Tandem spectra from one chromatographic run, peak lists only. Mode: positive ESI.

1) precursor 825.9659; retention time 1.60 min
209.075 35
242.140 27
268.104 33
464.132 46
522.815 25
541.817 24
583.137 29
806.712 27
822.015 64
825.969 999

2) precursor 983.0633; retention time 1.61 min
386.470 95
434.788 74
532.734 56
729.991 70
789.686 65
922.007 999
923.034 146
943.993 257
944.076 66
945.002 160

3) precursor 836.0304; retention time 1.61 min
372.702 168
600.718 173
602.030 118
632.985 106
648.802 134
658.577 109
684.720 106
808.006 746
809.018 560
836.028 999

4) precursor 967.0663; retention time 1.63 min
460.480 97
510.498 126
519.000 107
528.694 77
714.888 92
778.288 112
837.801 106
922.008 999
923.012 229
927.288 79

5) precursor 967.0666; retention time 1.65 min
480.489 92
521.018 75
588.262 78
781.804 121
790.656 129
824.992 77
830.660 93
922.002 999
922.087 97
923.013 232

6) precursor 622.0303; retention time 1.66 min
304.742 107
367.863 122
370.964 117
372.802 199
416.005 154
420.907 119
492.917 177
540.025 114
548.931 125
622.030 999

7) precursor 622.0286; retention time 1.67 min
335.012 174
378.913 100
393.961 272
432.484 106
465.418 100
477.986 108
478.989 173
540.011 166
541.004 106
622.027 999

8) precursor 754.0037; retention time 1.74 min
401.055 123
416.960 148
443.924 138
470.815 127
550.977 160
597.976 130
608.834 186
711.959 999
712.948 176
713.950 580

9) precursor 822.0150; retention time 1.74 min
238.046 178
488.908 140
497.128 153
585.070 138
615.959 153
637.899 148
656.132 131
656.692 185
707.023 155
822.009 999

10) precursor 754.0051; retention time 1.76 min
532.749 76
544.830 80
566.812 103
567.045 101
588.668 94
678.981 112
711.951 999
712.965 90
713.449 70
713.964 280

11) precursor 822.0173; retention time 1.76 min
354.009 162
412.831 136
499.830 159
502.927 113
664.837 187
693.949 117
719.874 113
735.848 126
748.271 117
822.024 999

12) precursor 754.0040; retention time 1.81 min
444.830 101
483.032 111
526.794 162
582.829 152
610.361 132
655.055 121
670.118 131
675.985 109
711.954 999
713.955 529

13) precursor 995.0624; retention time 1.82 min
532.487 99
585.868 77
610.730 88
656.745 65
716.645 69
726.803 59
790.160 65
864.715 76
922.004 999
922.998 150

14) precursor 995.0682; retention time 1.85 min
448.087 134
476.840 71
743.898 78
836.331 57
863.920 65
922.018 999
922.156 62
923.010 139
923.200 125
923.996 85

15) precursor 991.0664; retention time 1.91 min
498.496 149
499.506 274
519.516 131
536.764 137
674.681 141
779.749 135
805.985 155
895.718 176
922.014 999
922.999 238

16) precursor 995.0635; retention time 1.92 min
450.992 132
472.568 95
533.493 97
689.735 98
777.695 118
826.668 93
902.043 97
922.003 999
923.014 100
924.022 138

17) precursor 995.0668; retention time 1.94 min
533.507 72
546.016 80
732.284 51
736.009 95
811.890 52
820.623 58
871.032 48
878.803 56
922.007 999
923.006 221

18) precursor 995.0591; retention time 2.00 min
451.477 78
535.717 105
632.668 107
641.878 104
688.798 98
820.850 85
891.134 95
901.990 226
922.007 999
923.006 335

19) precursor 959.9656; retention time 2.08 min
405.462 157
460.502 155
499.492 199
507.993 155
542.889 183
662.812 168
716.619 189
799.672 155
922.022 283
957.986 999

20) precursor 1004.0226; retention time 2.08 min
237.103 77
453.968 83
468.515 63
540.899 58
572.730 57
922.008 106
943.992 999
944.990 285
945.982 58
997.948 62

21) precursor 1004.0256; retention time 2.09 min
460.356 85
547.501 121
601.210 86
722.710 87
728.875 101
729.867 87
922.008 172
943.993 999
945.009 153
946.999 96

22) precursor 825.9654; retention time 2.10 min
452.721 54
480.762 39
508.930 36
543.076 35
614.865 35
625.767 43
690.000 50
708.011 50
822.009 81
825.968 999

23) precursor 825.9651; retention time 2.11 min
263.898 40
301.067 54
481.810 43
483.935 37
562.775 49
571.846 38
580.013 48
822.010 51
823.033 64
825.970 999

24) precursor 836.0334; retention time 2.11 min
320.931 88
337.280 101
395.937 96
466.844 87
589.626 96
648.716 86
666.737 130
808.004 999
808.989 88
836.033 494

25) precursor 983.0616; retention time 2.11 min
328.974 133
429.433 94
474.860 90
654.642 102
680.914 87
762.695 84
796.100 89
922.010 999
923.017 245
943.990 195

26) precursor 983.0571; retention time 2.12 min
281.050 82
349.077 78
480.388 83
694.799 88
700.504 96
705.514 96
921.501 98
922.013 999
923.013 138
944.016 171

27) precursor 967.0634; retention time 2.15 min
498.597 112
658.896 100
676.839 105
722.801 109
769.203 126
786.764 99
823.221 96
922.015 999
922.943 100
923.013 311

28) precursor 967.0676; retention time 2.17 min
392.939 144
498.496 134
600.875 130
651.940 119
658.816 152
730.841 191
759.125 125
797.891 137
922.010 999
923.032 208

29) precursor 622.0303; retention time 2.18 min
221.097 84
340.925 75
405.110 90
422.924 75
442.880 106
458.807 92
472.916 84
505.182 75
558.043 82
622.028 999

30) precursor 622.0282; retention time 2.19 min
246.922 86
300.079 112
315.044 72
333.951 78
343.050 94
477.983 112
539.995 105
558.012 111
607.226 94
622.029 999

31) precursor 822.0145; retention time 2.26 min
205.015 86
221.011 194
421.056 110
526.949 110
631.784 124
641.161 89
667.235 98
690.991 132
723.327 111
822.023 999

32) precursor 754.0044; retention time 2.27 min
365.133 126
382.936 131
402.206 122
402.896 128
533.015 109
579.939 142
599.955 109
617.119 100
711.954 999
713.957 344

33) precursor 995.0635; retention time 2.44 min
325.237 93
355.897 109
412.938 69
452.929 94
640.049 77
667.033 70
764.867 82
855.926 85
922.021 999
923.022 251

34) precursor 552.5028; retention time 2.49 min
313.196 770
324.887 622
330.972 775
334.863 672
339.010 633
343.959 830
355.068 699
377.466 999
413.920 988
489.491 639

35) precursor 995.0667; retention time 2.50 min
391.945 120
415.103 103
570.917 83
623.119 123
676.974 73
686.000 121
782.758 75
922.009 999
923.030 131
970.989 76

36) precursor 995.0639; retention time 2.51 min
324.954 194
337.111 169
421.985 141
434.918 173
463.891 143
714.747 119
737.634 130
922.009 999
923.003 333
924.021 139

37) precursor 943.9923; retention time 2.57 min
425.476 43
433.486 85
442.502 55
480.479 42
498.993 42
507.492 59
520.784 48
600.875 43
902.003 118
943.992 999

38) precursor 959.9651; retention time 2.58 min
292.882 145
470.978 176
481.990 140
604.815 150
612.907 148
644.920 126
655.399 165
700.512 185
957.988 999
958.249 143

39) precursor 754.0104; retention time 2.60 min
405.024 87
451.016 155
458.792 108
511.863 116
532.806 101
577.172 92
579.935 189
660.665 91
711.964 999
713.956 338

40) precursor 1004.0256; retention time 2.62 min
279.126 112
420.424 81
498.495 111
543.628 95
820.829 96
922.045 114
942.953 103
943.990 999
945.013 212
946.001 115

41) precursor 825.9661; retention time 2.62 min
280.976 53
337.207 55
388.915 64
416.050 61
528.661 56
596.027 70
822.022 145
823.028 96
824.012 52
825.963 999

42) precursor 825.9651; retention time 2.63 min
322.985 50
462.877 55
515.859 42
527.942 43
574.888 43
588.879 35
719.942 36
735.187 38
822.033 56
825.967 999

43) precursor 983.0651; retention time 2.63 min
223.156 116
348.890 141
604.932 72
616.715 78
664.909 70
691.614 74
707.941 70
766.838 81
922.016 999
923.005 157

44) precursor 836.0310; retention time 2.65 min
246.924 144
294.978 116
434.906 176
500.841 104
543.956 106
702.825 100
784.922 141
808.002 999
809.016 289
836.022 920

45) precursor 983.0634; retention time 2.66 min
223.091 132
397.050 244
440.852 131
639.250 126
677.743 178
696.910 118
902.031 111
922.012 999
923.007 423
943.980 124

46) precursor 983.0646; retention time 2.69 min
680.646 117
682.524 123
695.041 117
699.808 116
723.948 150
886.015 126
922.006 999
923.021 371
943.993 167
944.039 180

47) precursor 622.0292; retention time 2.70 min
355.098 86
376.035 101
393.975 131
411.209 79
415.899 95
475.987 74
519.058 91
540.003 155
558.028 112
622.024 999

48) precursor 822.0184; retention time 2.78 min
338.012 127
469.917 129
501.006 144
530.661 115
576.811 138
606.707 169
616.009 135
629.230 131
659.043 136
822.014 999

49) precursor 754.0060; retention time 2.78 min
346.808 147
452.699 128
554.991 105
577.990 134
579.956 128
711.957 999
712.949 122
713.340 115
713.953 457
724.828 104

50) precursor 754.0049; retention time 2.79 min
251.022 97
418.789 111
480.785 126
486.464 101
563.975 104
636.771 115
708.009 120
711.961 999
712.971 96
713.952 305

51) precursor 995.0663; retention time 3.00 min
356.011 106
390.916 84
440.843 109
531.996 117
547.494 101
570.232 109
655.865 100
761.180 131
922.011 999
923.013 296

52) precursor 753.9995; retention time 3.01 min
380.033 160
431.077 141
470.876 136
474.966 163
545.004 146
579.946 193
616.799 134
711.953 999
712.956 339
713.951 407

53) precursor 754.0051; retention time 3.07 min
240.890 98
343.909 113
428.874 118
532.947 124
565.035 120
594.815 95
620.896 145
711.960 999
712.946 125
713.948 328

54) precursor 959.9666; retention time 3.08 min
314.925 154
485.066 119
498.502 140
601.112 119
610.759 113
733.866 121
757.135 107
787.717 138
940.812 162
957.990 999

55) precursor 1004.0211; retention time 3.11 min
547.524 95
568.931 113
635.970 87
668.345 86
841.795 87
922.011 152
922.686 94
943.996 999
944.995 245
945.069 122

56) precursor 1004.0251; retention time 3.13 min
444.475 79
465.117 52
750.024 54
752.944 53
772.295 65
922.019 77
943.989 999
944.534 55
944.619 86
944.995 285

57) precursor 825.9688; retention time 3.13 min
368.919 61
422.832 72
575.883 75
639.938 82
693.925 71
715.041 65
808.000 77
822.007 136
823.008 72
825.968 999

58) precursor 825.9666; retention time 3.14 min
439.058 35
454.919 36
500.720 31
577.927 50
592.882 31
596.067 35
626.934 39
735.244 32
822.019 50
825.962 999

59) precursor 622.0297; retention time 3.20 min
241.021 94
246.922 77
323.989 91
367.012 86
390.945 115
397.025 99
408.487 77
417.086 177
540.007 113
622.026 999

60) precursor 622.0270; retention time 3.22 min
213.038 155
333.002 98
357.845 133
368.957 100
443.029 120
451.148 117
462.473 100
512.992 108
540.029 189
622.028 999

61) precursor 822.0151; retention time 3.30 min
203.081 207
252.019 172
454.831 162
465.974 191
606.707 234
626.900 180
654.419 201
689.966 176
704.115 162
822.016 999

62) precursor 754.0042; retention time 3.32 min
284.964 119
377.917 142
456.917 108
468.653 112
514.865 108
542.717 136
610.719 143
711.960 999
712.956 210
713.965 264

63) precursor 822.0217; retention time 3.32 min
258.015 157
340.861 141
523.904 138
554.711 122
567.907 134
578.005 220
580.866 139
665.054 139
705.934 128
822.012 999

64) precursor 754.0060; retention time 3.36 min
353.129 113
451.165 137
483.464 139
490.007 144
556.781 125
579.948 166
708.009 139
711.958 999
712.959 273
713.959 477

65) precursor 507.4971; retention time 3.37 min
228.991 270
258.091 320
305.008 260
342.918 396
357.951 300
395.477 433
424.479 999
433.950 263
453.947 316
472.970 283

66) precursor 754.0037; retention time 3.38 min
226.018 107
359.953 109
388.736 120
414.868 109
527.934 99
582.887 111
586.982 102
711.956 999
712.963 196
713.979 366

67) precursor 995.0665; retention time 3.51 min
460.859 88
483.489 110
499.831 103
548.722 87
677.983 117
806.030 82
922.002 999
923.004 90
923.943 87
937.013 86

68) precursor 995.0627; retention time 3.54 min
504.976 110
537.020 119
538.013 106
538.491 94
647.881 103
774.997 89
811.972 90
922.012 999
923.009 205
979.961 91

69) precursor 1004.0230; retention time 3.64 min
453.194 113
496.408 74
619.991 76
731.720 88
769.796 80
822.660 96
922.002 114
943.994 999
944.985 117
945.028 175

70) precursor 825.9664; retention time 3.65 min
257.121 48
299.155 50
308.028 42
472.001 44
483.389 54
564.789 60
640.945 71
822.016 98
823.003 116
825.961 999

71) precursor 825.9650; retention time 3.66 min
316.988 69
346.991 64
425.053 70
428.878 65
430.777 64
512.935 65
532.862 80
554.670 82
664.857 67
825.970 999

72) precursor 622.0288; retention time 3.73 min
302.863 186
356.935 126
371.944 120
410.937 141
420.889 112
478.003 138
540.006 267
541.010 212
605.134 134
622.022 999

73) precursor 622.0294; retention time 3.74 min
240.027 177
284.988 150
388.932 156
415.969 249
451.924 150
474.768 178
477.998 161
529.759 169
539.992 297
622.036 999

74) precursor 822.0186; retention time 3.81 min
229.073 204
236.933 248
310.025 280
311.965 301
323.951 183
392.976 158
458.753 155
644.908 158
776.678 158
822.016 999

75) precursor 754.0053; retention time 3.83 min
433.021 134
444.770 158
547.936 139
552.920 152
561.065 154
563.495 183
589.455 136
711.961 999
712.982 176
713.934 225

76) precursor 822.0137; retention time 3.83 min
424.923 146
425.013 142
495.925 168
535.034 154
564.894 172
593.003 160
682.901 152
694.983 137
804.901 140
822.016 999

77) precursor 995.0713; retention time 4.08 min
472.816 120
674.828 123
684.117 153
688.345 122
720.789 111
739.239 119
746.695 114
922.015 999
923.022 397
939.722 114

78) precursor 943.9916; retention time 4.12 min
368.968 61
377.059 57
386.477 65
451.483 62
466.826 58
480.474 130
658.774 60
801.505 54
849.658 56
943.996 999

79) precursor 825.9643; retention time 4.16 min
271.153 59
271.914 71
443.122 47
465.664 51
645.202 47
693.930 54
717.756 51
779.122 56
822.017 70
825.966 999

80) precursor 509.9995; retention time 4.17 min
247.087 626
275.318 653
293.135 599
327.019 846
377.972 619
395.478 999
424.483 773
442.481 646
454.926 759
507.502 699

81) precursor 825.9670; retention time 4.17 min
463.025 82
504.827 73
563.861 103
624.963 80
631.964 126
635.285 76
653.785 87
726.997 75
727.251 90
825.965 999

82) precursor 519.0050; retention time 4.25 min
255.164 441
260.957 366
377.089 395
395.482 953
404.452 346
406.934 608
424.474 937
442.494 670
451.491 999
498.496 350

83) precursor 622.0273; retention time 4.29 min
182.906 118
244.951 131
287.949 103
289.129 104
396.978 110
407.231 110
451.490 169
526.797 112
540.012 287
622.028 999

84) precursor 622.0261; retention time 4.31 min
327.077 76
370.057 78
395.137 76
403.873 102
451.078 83
496.861 98
499.855 86
545.095 68
558.023 82
622.032 999

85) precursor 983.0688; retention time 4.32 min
223.064 123
623.736 131
670.740 138
706.919 160
714.925 128
760.800 133
762.782 159
774.866 131
922.008 999
923.013 406

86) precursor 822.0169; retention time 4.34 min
303.765 380
311.098 290
507.368 297
520.685 273
554.801 283
619.840 277
632.875 280
693.964 311
788.100 252
822.018 999

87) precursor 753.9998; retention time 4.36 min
282.896 134
461.863 147
490.742 103
527.961 122
553.891 103
580.832 119
676.200 149
711.958 999
712.959 245
713.953 308

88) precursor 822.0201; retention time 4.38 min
300.960 166
340.858 210
361.950 144
420.125 146
445.935 176
535.386 196
627.029 138
693.003 190
694.970 237
822.020 999

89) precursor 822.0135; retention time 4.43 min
263.105 278
276.039 211
378.388 234
460.852 198
563.888 186
589.846 227
611.201 191
623.991 260
769.876 299
822.024 999

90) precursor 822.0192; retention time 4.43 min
280.046 142
305.033 125
308.974 107
455.155 132
624.989 139
682.812 156
693.975 131
726.951 131
735.151 101
822.018 999

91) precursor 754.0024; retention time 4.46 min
487.916 165
531.929 143
567.981 133
571.553 121
583.823 155
620.155 138
622.687 156
711.956 999
712.977 150
713.956 191

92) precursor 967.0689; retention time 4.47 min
249.042 153
399.144 148
412.479 141
510.495 146
529.945 136
659.081 136
734.666 135
888.894 151
922.004 999
923.042 230

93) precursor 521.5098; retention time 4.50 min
270.957 567
290.952 805
340.899 604
383.969 835
385.475 671
424.989 999
433.941 537
465.061 663
465.230 529
468.013 708

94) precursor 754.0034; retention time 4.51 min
220.969 112
248.054 121
289.063 105
376.882 95
476.023 91
560.022 112
679.033 92
711.957 999
712.964 99
713.956 487

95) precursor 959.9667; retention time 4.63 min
197.124 165
240.127 178
475.208 167
500.735 178
656.784 151
720.747 156
726.779 189
804.832 164
918.098 212
958.001 999

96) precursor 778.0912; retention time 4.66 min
209.115 212
227.055 167
240.967 165
388.937 210
430.510 173
548.806 175
553.062 167
693.985 999
700.992 169
722.887 157

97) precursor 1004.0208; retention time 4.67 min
367.088 77
429.776 72
446.862 74
599.859 62
691.891 69
713.936 65
738.034 63
863.928 72
943.990 999
944.999 195

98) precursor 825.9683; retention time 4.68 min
307.908 123
393.907 102
472.855 99
532.604 95
598.963 113
604.904 86
660.990 102
721.042 93
823.022 142
825.962 999

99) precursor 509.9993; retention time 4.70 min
174.997 436
321.973 633
335.050 528
368.962 462
371.021 428
395.481 999
413.837 501
433.481 593
442.488 580
489.470 663

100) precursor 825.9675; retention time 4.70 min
317.161 96
344.021 111
431.450 81
549.092 73
685.979 82
693.950 93
694.031 89
822.011 102
822.052 81
825.971 999

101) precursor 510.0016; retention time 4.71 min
320.965 744
321.970 695
330.978 701
386.473 999
395.979 726
442.492 794
447.749 633
451.492 664
460.498 689
480.492 906

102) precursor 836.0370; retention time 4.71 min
173.009 189
267.107 163
578.674 163
648.871 150
675.988 170
754.945 140
782.176 147
808.003 999
809.011 211
836.027 980

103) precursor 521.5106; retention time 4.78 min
291.033 264
308.982 382
368.963 296
395.480 500
424.473 999
434.965 277
442.480 500
489.488 337
509.941 261
516.488 312

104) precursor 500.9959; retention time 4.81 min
174.967 274
279.173 192
301.916 171
350.947 167
368.969 183
421.491 313
423.109 163
424.043 173
424.497 222
499.288 999

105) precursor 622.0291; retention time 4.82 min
320.922 99
351.942 80
404.882 91
406.816 101
410.050 80
418.909 75
475.936 77
475.986 122
521.145 73
622.031 999

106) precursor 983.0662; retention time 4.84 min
475.666 101
514.907 102
526.517 126
731.344 100
809.969 108
922.017 999
922.299 131
923.019 382
923.997 114
944.007 139

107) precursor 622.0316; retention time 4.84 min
295.355 98
316.896 101
359.037 98
385.085 107
386.437 177
416.722 107
477.992 141
540.002 357
541.074 141
622.031 999

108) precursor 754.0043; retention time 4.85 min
319.005 155
334.901 100
507.000 112
512.895 112
561.011 102
594.987 140
639.042 102
644.020 112
711.963 999
713.951 422

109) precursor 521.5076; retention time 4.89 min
182.956 272
320.801 312
395.487 999
433.975 251
439.339 263
442.491 251
442.984 348
451.496 485
459.042 283
498.477 394

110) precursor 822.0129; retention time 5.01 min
262.970 240
290.943 208
441.288 201
499.926 208
511.858 266
535.361 247
554.475 242
713.914 184
764.727 210
822.022 999

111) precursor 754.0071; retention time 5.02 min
265.859 133
318.018 114
346.976 117
357.224 121
468.450 175
492.772 110
494.945 167
584.688 106
711.960 999
712.974 117

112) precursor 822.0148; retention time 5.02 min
514.870 123
537.935 97
566.233 221
578.988 99
581.063 108
601.050 123
685.050 101
759.029 126
767.228 132
822.012 999

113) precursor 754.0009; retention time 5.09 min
184.075 145
216.946 112
232.927 127
441.255 132
482.006 124
547.900 192
587.920 135
610.808 107
711.953 999
713.943 143

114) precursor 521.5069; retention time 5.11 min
300.998 532
311.926 585
330.961 745
339.985 650
382.904 573
394.999 644
395.483 999
396.486 698
424.473 680
451.952 573

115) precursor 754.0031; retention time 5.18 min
280.978 155
285.070 159
320.048 161
435.000 200
592.264 189
618.811 145
676.030 171
682.964 141
711.954 999
713.977 175

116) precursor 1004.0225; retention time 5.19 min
183.010 94
440.027 114
442.109 81
546.509 141
629.928 80
782.263 87
786.776 93
943.988 999
944.935 83
945.000 375

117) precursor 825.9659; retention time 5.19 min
303.977 87
316.958 124
365.975 132
497.984 88
501.463 85
540.848 75
588.004 87
625.118 102
822.021 120
825.964 999

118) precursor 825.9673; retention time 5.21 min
298.035 122
348.992 116
363.014 123
594.732 149
635.532 105
684.695 88
752.673 105
810.037 94
822.012 228
825.969 999

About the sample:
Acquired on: maXis
This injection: method: C18 reversed phase, ESI, maXis Q-TOF; run type: blank
Title: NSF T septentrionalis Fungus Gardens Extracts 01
